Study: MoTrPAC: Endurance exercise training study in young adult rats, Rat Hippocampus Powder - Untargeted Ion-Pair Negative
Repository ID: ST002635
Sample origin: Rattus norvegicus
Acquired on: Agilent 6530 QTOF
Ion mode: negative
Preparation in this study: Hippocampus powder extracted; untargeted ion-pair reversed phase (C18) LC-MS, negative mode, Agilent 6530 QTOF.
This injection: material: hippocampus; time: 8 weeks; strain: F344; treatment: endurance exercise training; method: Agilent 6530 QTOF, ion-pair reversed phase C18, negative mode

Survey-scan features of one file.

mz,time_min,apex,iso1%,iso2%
718.019,7.20,9.0e2,-,-
1012.630,7.21,2.6e3,78,-
612.069,7.21,1.9e3,60,-
766.087,7.21,1.4e3,-,-
951.605,7.21,1.3e3,-,-
902.089,7.21,1.1e3,-,-
1131.235,7.21,9.0e2,-,-
698.078,7.23,3.8e3,-,-
1015.637,7.23,3.5e3,68,-
1064.626,7.23,2.4e3,-,-
700.075,7.23,1.9e3,-,-
856.098,7.23,1.7e3,-,-
178.884,7.23,1.5e3,-,-
730.088,7.23,1.2e3,-,-
611.141,7.23,1.0e3,-,-
778.041,7.23,9.8e2,-,-
726.041,7.25,2.3e3,-,-
820.089,7.25,1.7e3,47,-
952.134,7.25,1.7e3,35,-
802.037,7.25,1.4e3,-,-
842.073,7.25,1.2e3,-,-
319.043,7.25,1.1e3,-,-
1075.613,7.25,9.6e2,-,-
804.042,7.26,1.3e3,-,-
674.336,7.26,9.6e2,-,-
552.066,7.26,9.1e2,-,-
508.109,7.28,2.0e3,-,-
603.049,7.28,1.8e3,-,-
1177.163,7.28,1.6e3,-,-
1041.061,7.28,9.6e2,-,-
1105.110,7.30,2.5e3,51,-
566.105,7.30,1.6e3,-,-
1092.112,7.30,9.8e2,-,-
960.078,7.30,9.6e2,-,-
966.091,7.31,2.6e3,-,-
1029.114,7.31,2.4e3,47,-
1023.098,7.31,1.9e3,-,-
1127.091,7.31,1.6e3,63,-
358.945,7.31,1.6e3,-,-
629.129,7.31,1.4e3,-,-
1042.079,7.31,9.3e2,-,-
604.057,7.33,3.4e3,-,-
259.023,7.33,3.4e3,-,-
519.053,7.33,3.0e3,-,-
1064.071,7.33,1.6e3,-,-
404.048,7.33,1.5e3,-,-
724.015,7.33,9.8e2,-,-
905.129,7.33,9.4e2,-,-
667.079,7.35,1.6e3,-,-
949.089,7.35,1.1e3,-,-
61.990,7.36,3.6e3,-,-
523.997,7.36,1.1e3,-,-
426.029,7.38,1.7e3,-,-
508.031,7.38,1.2e3,-,-
522.961,7.38,1.1e3,-,-
276.942,7.38,9.8e2,-,-
527.010,7.38,9.4e2,-,-
480.985,7.40,1.3e3,-,-
602.995,7.40,1.3e3,-,-
1033.988,7.40,1.1e3,-,-
520.995,7.40,1.0e3,-,-
381.011,7.41,1.3e3,-,-
700.118,7.43,1.5e3,-,-
1040.034,7.43,1.4e3,58,-
586.998,7.43,1.3e3,-,-
552.062,7.46,1.7e3,-,-
574.044,7.46,1.4e3,-,-
914.101,7.46,1.1e3,-,-
346.296,7.46,1.1e3,-,-
187.982,7.48,1.8e3,-,-
229.012,7.50,3.4e3,-,-
481.007,7.50,2.7e3,-,-
103.005,7.50,2.2e3,-,-
459.029,7.50,2.0e3,-,-
1024.006,7.50,1.9e3,-,-
578.988,7.50,9.8e2,-,-
606.997,7.51,1.6e3,-,-
476.104,7.51,1.2e3,-,-
524.976,7.51,1.0e3,-,-
763.023,7.51,9.4e2,-,-
350.110,7.53,2.2e3,-,-
511.022,7.53,1.7e3,-,-
600.980,7.53,1.1e3,-,-
622.982,7.53,1.1e3,-,-
565.984,7.53,9.6e2,-,-
87.009,7.53,9.2e2,-,-
584.981,7.53,9.0e2,-,-
580.130,7.54,1.7e3,-,-
572.988,7.54,1.5e3,-,-
602.108,7.54,1.2e3,-,-
615.000,7.54,9.8e2,-,-
550.113,7.54,9.6e2,-,-
533.000,7.56,9.3e2,-,-
221.031,7.59,1.6e3,-,-
1062.018,7.59,9.8e2,-,-
381.008,7.59,9.7e2,-,-
538.997,7.59,9.7e2,-,-
116.929,7.61,4.0e3,-,-
423.000,7.61,2.2e3,-,-
59.015,7.61,2.1e3,-,-
